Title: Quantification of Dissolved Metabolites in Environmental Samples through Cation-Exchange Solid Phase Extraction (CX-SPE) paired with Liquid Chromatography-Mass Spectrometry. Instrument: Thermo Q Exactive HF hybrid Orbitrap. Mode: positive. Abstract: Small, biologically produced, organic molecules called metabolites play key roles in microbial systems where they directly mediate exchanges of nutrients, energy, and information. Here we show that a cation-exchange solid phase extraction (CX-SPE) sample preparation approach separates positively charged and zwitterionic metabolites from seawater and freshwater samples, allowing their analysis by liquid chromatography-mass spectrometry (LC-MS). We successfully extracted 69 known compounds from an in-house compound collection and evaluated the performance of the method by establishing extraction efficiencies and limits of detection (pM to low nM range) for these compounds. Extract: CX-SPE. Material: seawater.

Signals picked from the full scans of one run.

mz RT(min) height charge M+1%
405.200 8.83 1.5e5 - -
179.085 8.83 1.1e5 - -
121.032 8.85 1.3e6 1 5
87.056 8.85 2.0e5 - -
60.045 8.86 6.9e5 - -
234.077 8.92 6.2e6 - -
445.165 8.92 1.9e6 1 16
270.148 8.92 1.6e6 1 11
91.030 8.92 2.0e5 - -
160.097 8.92 9.7e4 - -
130.159 8.94 1.9e5 - -
100.076 9.00 1.9e5 - -
91.030 9.02 2.1e5 - -
62.982 9.02 1.6e5 - -
88.076 9.03 1.9e5 - -
104.071 9.13 1.1e6 1 5
112.040 9.18 8.9e4 - -
130.123 9.19 1.9e5 - -
212.095 9.21 3.6e7 - -
155.082 9.21 1.3e5 - -
294.033 9.21 1.2e5 - -
80.948 9.22 2.8e5 - -
292.036 9.24 3.5e5 - -
213.099 9.25 2.7e6 - -
117.114 9.25 1.0e6 1 5
153.090 9.25 7.3e5 1 4
349.994 9.25 1.2e5 - -
257.153 9.25 9.8e4 - -
351.991 9.25 9.3e4 - -
169.072 9.27 7.9e5 1 6
503.124 9.27 1.9e5 - -
82.945 9.27 1.0e5 - -
152.046 9.27 9.3e4 - -
191.054 9.27 9.1e4 - -
134.081 9.30 1.0e5 - -
116.071 9.32 3.9e5 1 7
123.115 9.33 2.8e6 1 5
122.109 9.33 6.6e5 - -
77.110 9.33 2.3e5 - -
121.102 9.33 1.6e5 - -
194.118 9.40 5.1e5 - -
60.058 9.40 4.7e5 - -
93.022 9.40 1.7e5 - -
213.094 9.40 1.4e5 - -
87.092 9.46 5.9e6 - -
111.092 9.46 4.4e6 - -
73.077 9.46 3.0e6 - -
112.087 9.46 2.7e6 1 6
97.077 9.46 2.5e6 - -
101.071 9.46 2.2e6 - -
83.061 9.46 1.8e6 1 5
98.072 9.46 1.6e6 - -
181.012 9.46 1.3e6 - -
124.087 9.46 1.3e6 - -
113.108 9.46 1.2e6 - -
85.077 9.46 1.1e6 - -
126.103 9.46 1.0e6 - -
141.074 9.46 8.7e5 - -
110.072 9.46 7.5e5 - -
129.102 9.46 6.5e5 - -
140.082 9.46 6.0e5 - -
109.076 9.46 5.8e5 - -
115.087 9.46 5.0e5 - -
99.092 9.46 5.0e5 - -
103.087 9.46 4.9e5 - -
127.087 9.46 4.5e5 - -
113.071 9.46 4.4e5 - -
122.072 9.46 4.3e5 - -
154.098 9.46 4.1e5 - -
125.082 9.46 4.1e5 - -
128.118 9.46 4.0e5 - -
136.087 9.46 3.9e5 - -
75.056 9.46 3.8e5 - -
102.067 9.46 3.8e5 - -
151.098 9.46 3.7e5 - -
137.082 9.46 3.5e5 - -
100.087 9.46 3.4e5 - -
138.103 9.46 3.4e5 - -
150.103 9.46 3.4e5 - -
124.100 9.46 3.3e5 - -
126.066 9.46 3.3e5 - -
99.056 9.46 3.1e5 - -
165.114 9.46 3.1e5 - -
117.103 9.46 3.0e5 - -
168.113 9.46 2.9e5 - -
128.082 9.46 2.8e5 - -
142.098 9.46 2.7e5 - -
163.098 9.46 2.6e5 - -
117.066 9.46 2.6e5 - -
125.071 9.46 2.6e5 - -
139.098 9.46 2.6e5 - -
116.082 9.46 2.5e5 - -
145.097 9.46 2.4e5 - -
131.082 9.46 2.4e5 - -
140.118 9.46 2.4e5 - -
167.093 9.46 2.3e5 - -
114.067 9.46 2.3e5 - -
149.082 9.46 2.1e5 - -
89.072 9.46 2.1e5 - -
152.082 9.46 2.0e5 - -
156.077 9.46 1.9e5 - -
166.098 9.46 1.9e5 - -
100.051 9.46 1.8e5 - -
170.093 9.46 1.8e5 - -
86.061 9.46 1.8e5 - -
138.066 9.46 1.8e5 - -
141.102 9.46 1.7e5 - -
178.109 9.46 1.7e5 - -
148.087 9.46 1.7e5 - -
84.056 9.46 1.6e5 - -
190.108 9.46 1.6e5 - -
139.087 9.46 1.6e5 - -
153.077 9.46 1.6e5 - -
170.129 9.46 1.6e5 - -
113.083 9.46 1.5e5 - -
184.108 9.46 1.5e5 - -
146.092 9.46 1.5e5 - -
144.077 9.46 1.5e5 - -
143.118 9.46 1.4e5 - -
71.061 9.46 1.3e5 - -
157.097 9.46 1.2e5 - -
143.081 9.46 1.2e5 - -
96.056 9.46 1.2e5 - -
175.098 9.46 1.2e5 - -
123.092 9.46 1.1e5 - -
226.122 9.46 1.1e5 - -
198.124 9.46 1.1e5 - -
202.109 9.46 1.1e5 - -
207.124 9.46 1.1e5 - -
168.077 9.46 9.9e4 - -
232.119 9.46 9.5e4 - -
108.056 9.46 9.4e4 - -
195.088 9.46 9.3e4 - -
123.056 9.46 9.0e4 - -
64.017 9.51 1.3e5 - -
87.092 9.59 1.4e6 - -
111.092 9.59 7.1e5 - -
85.077 9.59 3.3e5 - -
88.076 9.59 1.9e5 - -
114.103 9.59 1.8e5 - -
102.067 9.59 1.4e5 - -
141.074 9.59 1.2e5 - -
250.051 9.65 8.3e5 - -
87.092 9.70 1.2e6 - -
60.058 9.70 4.7e5 - -
114.103 9.70 1.1e5 - -
143.082 9.70 1.0e5 - -
105.045 9.70 8.9e4 - -
100.113 9.71 1.3e5 - -
102.067 9.74 1.4e5 - -
132.102 9.79 2.2e5 - -
236.073 9.81 2.8e5 - -
212.033 9.81 1.4e5 - -
146.980 9.83 2.2e5 - -
91.030 9.90 2.0e5 - -
89.035 9.90 1.4e5 - -
60.058 10.00 4.9e5 - -
81.045 10.00 1.4e5 - -
162.113 10.00 9.1e4 - -
405.200 10.03 1.4e5 - -
135.048 10.04 7.4e6 1 5
144.982 10.08 4.8e5 - -
130.047 10.08 1.1e5 - -
411.989 10.09 1.7e5 - -
412.390 10.09 8.9e4 - -
91.030 10.11 2.0e5 - -
129.066 10.12 3.4e5 1 6
213.094 10.17 1.1e5 - -
412.390 10.19 9.2e4 - -
130.047 10.22 8.8e5 1 2
174.011 10.22 1.0e5 - -
73.077 10.25 1.4e6 - -
85.077 10.25 4.5e5 - -
75.056 10.25 2.8e5 - -
87.092 10.26 2.2e6 - -
111.092 10.26 1.0e6 - -
101.071 10.26 7.5e5 1 4
97.077 10.26 7.4e5 - -
98.072 10.26 5.4e5 - -
126.103 10.26 2.8e5 - -
113.108 10.26 2.6e5 - -
109.076 10.26 2.0e5 - -
181.012 10.26 1.9e5 - -
140.082 10.26 1.6e5 - -
103.087 10.26 1.6e5 - -
129.102 10.26 1.6e5 - -
115.087 10.26 1.5e5 - -
99.092 10.26 1.5e5 - -
102.067 10.26 1.5e5 - -
154.098 10.26 1.1e5 - -
127.087 10.26 1.1e5 - -
122.072 10.26 1.1e5 - -
117.066 10.26 1.0e5 - -
136.087 10.26 9.9e4 - -
89.072 10.26 9.9e4 - -
100.087 10.26 9.8e4 - -
128.082 10.26 9.2e4 - -
126.066 10.26 8.9e4 - -
429.016 10.31 1.8e5 - -
91.030 10.37 2.0e5 - -
90.056 10.41 9.3e4 - -
62.982 10.44 2.1e5 - -
60.058 10.45 4.7e5 - -
88.076 10.45 1.8e5 - -
74.061 10.45 1.3e5 - -
70.066 10.45 1.2e5 - -
96.056 10.45 9.1e4 - -
75.056 10.47 2.3e5 - -
100.076 10.49 2.0e5 - -
97.077 10.60 1.4e5 - -
157.074 10.61 4.1e5 - -
111.069 10.61 1.5e5 - -
60.058 10.66 4.9e5 - -
62.061 10.66 3.6e5 - -
87.092 10.73 4.8e5 - -
73.077 10.73 4.1e5 1 3
90.056 10.84 1.1e5 - -
447.692 10.84 9.5e4 - -
93.074 10.86 1.5e6 1 3
130.123 10.86 2.2e5 - -
117.114 10.86 2.2e5 1 6
75.056 10.92 2.1e5 - -
87.092 11.27 5.2e5 - -
60.058 11.27 4.5e5 - -
132.077 11.27 2.6e5 1 7
75.056 11.27 2.1e5 - -
88.076 11.34 1.8e5 - -
353.056 11.35 1.8e6 1 11
375.037 11.35 3.1e5 - -
397.020 11.35 1.1e5 1 14
117.114 11.43 1.7e5 - -
87.092 11.58 4.0e5 - -
60.058 11.63 4.9e5 - -
64.016 11.63 1.4e5 - -
90.055 11.73 1.4e5 - -
72.081 11.74 2.7e5 - -
102.092 11.74 2.1e5 - -
88.076 11.74 1.7e5 - -
112.062 11.74 1.1e5 - -
70.066 11.74 9.8e4 - -
130.159 11.81 1.8e5 - -
365.106 11.87 1.4e5 1 14
278.903 12.05 1.2e5 - -
60.058 12.12 4.9e5 - -
88.076 12.28 1.5e5 - -
60.058 12.35 4.7e5 - -
87.092 12.38 8.0e5 - -
73.077 12.38 5.4e5 - -
111.092 12.38 2.7e5 - -
97.076 12.38 2.5e5 - -
60.058 12.42 4.5e5 - -
60.058 12.56 5.0e5 - -
483.110 12.63 9.3e4 - -
162.009 12.66 1.8e5 - -
377.146 12.68 1.5e6 1 1
372.190 12.68 1.1e6 - -
399.128 12.68 1.9e5 - -
376.142 12.68 1.9e5 - -
371.187 12.68 1.5e5 - -
588.232 12.68 1.0e5 - -
179.035 12.70 1.5e5 - -
167.023 12.73 2.1e5 - -
189.005 12.76 3.3e5 1 4
173.031 12.76 2.7e5 - -
216.995 12.76 1.2e5 - -
228.997 12.76 1.1e5 - -
87.092 13.18 3.9e5 - -
102.092 13.25 1.9e5 - -
60.058 13.28 4.6e5 - -
60.058 13.39 5.3e5 - -
274.910 13.46 1.4e5 - -
114.092 13.54 1.6e5 - -
128.954 13.61 2.4e6 - -
168.946 13.69 1.9e5 - -
144.927 13.70 2.5e5 - -
87.092 13.77 9.3e4 - -
234.918 13.91 2.7e5 - -
97.992 13.93 9.7e4 - -
102.092 13.96 1.7e5 - -
88.076 14.06 1.6e5 - -
62.982 14.09 3.7e5 - -
62.061 14.21 2.9e5 - -
62.061 14.32 2.9e5 1 4
287.991 14.32 1.5e5 1 11
246.965 14.34 3.7e5 1 8
319.107 14.34 3.4e5 1 12
268.947 14.34 1.6e5 1 9
308.939 14.34 1.1e5 - -
156.948 14.63 1.6e5 - -
276.898 14.63 9.0e4 - -
102.092 14.65 1.8e5 - -
60.058 14.66 5.3e5 - -
88.076 14.66 1.4e5 - -
62.061 14.68 3.1e5 - -
204.913 14.73 1.9e5 - -
284.870 14.75 2.3e5 - -
88.076 14.75 1.4e5 - -
306.852 14.75 1.4e5 - -
117.114 14.78 2.8e5 1 5
60.058 14.81 5.9e5 - -
114.092 14.81 1.8e5 - -
220.916 14.83 1.3e5 - -
257.091 14.83 8.9e4 - -
137.983 14.86 3.0e5 - -
87.056 14.86 1.9e5 - -
133.028 14.87 2.0e5 - -
252.977 14.89 1.2e5 - -
217.077 14.91 1.1e5 - -
215.081 14.92 2.4e6 - -
257.932 14.92 1.7e5 - -
265.003 14.92 1.3e5 - -
268.014 14.92 1.1e5 - -
240.906 14.92 9.4e4 - -
183.965 14.95 1.3e5 - -
278.862 14.97 9.8e4 - -
502.787 14.99 1.2e5 - -
270.148 15.00 1.9e6 1 9
262.888 15.00 7.9e5 - -
60.058 15.00 5.5e5 - -
142.939 15.02 8.4e5 - -
382.837 15.02 3.1e5 - -
354.026 15.04 1.5e5 1 11
404.819 15.04 1.1e5 - -
473.976 15.04 1.0e5 - -
284.870 15.05 2.4e5 - -
102.092 15.05 1.8e5 - -
306.852 15.07 1.4e5 - -
60.058 15.09 4.9e5 - -
164.921 15.12 9.1e5 - -
114.092 15.13 1.7e5 - -
88.076 15.13 1.3e5 - -
204.913 15.17 2.5e5 - -
60.058 15.22 4.6e5 - -
60.058 15.29 5.1e5 - -
102.092 15.35 1.7e5 - -
60.058 15.56 4.7e5 - -
117.114 15.66 1.8e5 - -
62.061 15.71 2.4e5 1 5
60.058 15.73 5.2e5 - -
114.092 15.78 1.6e5 - -
60.058 15.92 5.3e5 - -
60.058 16.05 5.4e5 - -
114.092 16.12 1.5e5 - -
60.058 16.25 5.4e5 - -
70.066 16.27 9.1e4 - -
100.076 16.30 1.9e5 - -
60.058 16.45 5.9e5 - -
114.092 16.56 1.5e5 - -
153.090 16.58 1.7e5 - -
60.058 16.63 6.1e5 - -
117.114 16.71 2.4e5 1 6
114.092 16.86 1.6e5 - -
60.064 17.25 2.0e6 - -
60.058 17.30 6.1e5 - -
91.030 17.41 1.1e5 - -
100.076 17.81 1.8e5 - -
114.092 17.92 1.7e5 - -
61.048 18.03 1.6e5 - -
100.076 18.44 1.9e5 - -
114.092 18.69 1.7e5 - -
60.058 18.92 6.1e5 - -
60.067 18.95 1.0e5 - -
62.061 19.11 1.6e5 - -
114.092 19.23 1.6e5 - -
100.076 19.60 1.6e5 - -
112.087 20.18 1.4e5 1 6
100.076 20.72 1.7e5 - -
60.058 20.78 5.7e5 - -
144.927 20.93 2.3e5 - -
270.885 20.95 1.1e5 - -
274.910 21.12 1.9e5 - -
117.114 21.12 1.9e5 1 6
60.058 21.17 6.0e5 - -
143.040 21.21 1.0e5 - -
234.918 21.24 3.7e5 - -
97.992 21.24 1.9e5 - -
139.018 21.30 2.2e5 - -
145.076 21.32 9.4e4 - -
100.112 21.32 9.3e4 - -
168.946 21.40 2.8e5 - -
179.035 21.40 1.8e5 - -
60.058 21.43 5.6e5 - -
128.954 21.46 2.8e6 - -
310.877 21.46 8.9e4 - -
73.077 21.53 2.6e6 1 3
87.092 21.53 1.7e6 - -
103.087 21.53 8.9e5 - -
111.092 21.53 6.8e5 - -
126.103 21.53 4.9e5 - -
99.092 21.53 1.4e5 - -
113.108 21.53 1.4e5 - -
117.102 21.53 1.3e5 - -
130.098 21.55 5.8e5 - -
